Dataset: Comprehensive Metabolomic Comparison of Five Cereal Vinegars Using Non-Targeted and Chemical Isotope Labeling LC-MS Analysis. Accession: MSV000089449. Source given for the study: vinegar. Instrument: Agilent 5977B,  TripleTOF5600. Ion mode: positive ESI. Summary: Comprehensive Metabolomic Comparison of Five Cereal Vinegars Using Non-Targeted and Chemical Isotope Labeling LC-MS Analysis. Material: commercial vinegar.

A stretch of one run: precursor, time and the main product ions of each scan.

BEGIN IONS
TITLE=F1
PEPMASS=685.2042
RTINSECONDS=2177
342.019 100
341.014 93
356.078 69
430.083 58
221.083 52
429.097 52
430.109 43
207.028 30
355.055 28
208.036 20
324.985 20
429.075 17
73.047 16
281.065 16
281.048 13
401.983 11
400.982 11
266.988 9
267.006 9
222.084 8
282.050 8
355.075 7
147.068 7
268.004 6
148.065 5
359.020 4
222.075 3
END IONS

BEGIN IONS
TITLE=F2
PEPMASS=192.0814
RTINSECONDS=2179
91.055 100
163.046 45
105.073 30
162.041 26
162.031 22
150.054 14
109.008 12
65.042 5
END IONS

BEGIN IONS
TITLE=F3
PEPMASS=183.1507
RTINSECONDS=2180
98.985 100
115.057 54
80.976 50
56.946 44
168.065 36
105.033 34
77.042 34
96.939 33
97.968 22
168.083 22
55.936 4
END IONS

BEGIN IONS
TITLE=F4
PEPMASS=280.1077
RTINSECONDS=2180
149.024 100
150.028 84
202.048 72
201.049 18
121.028 15
77.042 7
94.037 7
65.045 6
174.068 6
122.033 5
57.076 5
155.074 4
122.028 4
201.038 3
174.051 3
171.041 3
66.045 3
93.037 3
130.077 3
129.067 3
128.057 3
105.033 2
65.037 2
173.052 1
END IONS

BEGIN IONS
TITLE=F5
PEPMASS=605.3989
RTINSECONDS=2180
605.392 100
95.079 2
END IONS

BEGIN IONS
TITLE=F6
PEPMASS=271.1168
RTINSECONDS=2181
203.027 100
271.116 87
134.997 20
END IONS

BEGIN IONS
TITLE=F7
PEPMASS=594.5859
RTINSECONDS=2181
594.586 100
338.356 21
338.335 13
283.264 12
END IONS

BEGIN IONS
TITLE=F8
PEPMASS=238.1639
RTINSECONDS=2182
92.047 100
END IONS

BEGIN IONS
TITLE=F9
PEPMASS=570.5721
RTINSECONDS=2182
570.571 100
286.306 25
285.304 22
284.296 17
184.893 16
371.220 13
311.302 12
312.305 10
371.233 9
553.439 9
313.307 7
284.262 6
177.112 4
314.337 3
END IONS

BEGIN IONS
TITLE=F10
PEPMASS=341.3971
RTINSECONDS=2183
152.065 100
165.067 91
91.061 36
229.044 28
265.056 27
167.086 27
151.056 26
182.072 25
228.090 19
215.019 18
77.042 7
247.055 7
239.094 6
228.103 6
END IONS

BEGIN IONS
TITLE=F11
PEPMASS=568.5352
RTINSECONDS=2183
311.293 100
284.295 95
312.329 67
283.265 59
566.732 12
302.309 7
88.078 6
102.094 6
END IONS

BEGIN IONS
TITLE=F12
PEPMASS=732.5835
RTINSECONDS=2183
490.348 100
283.269 19
END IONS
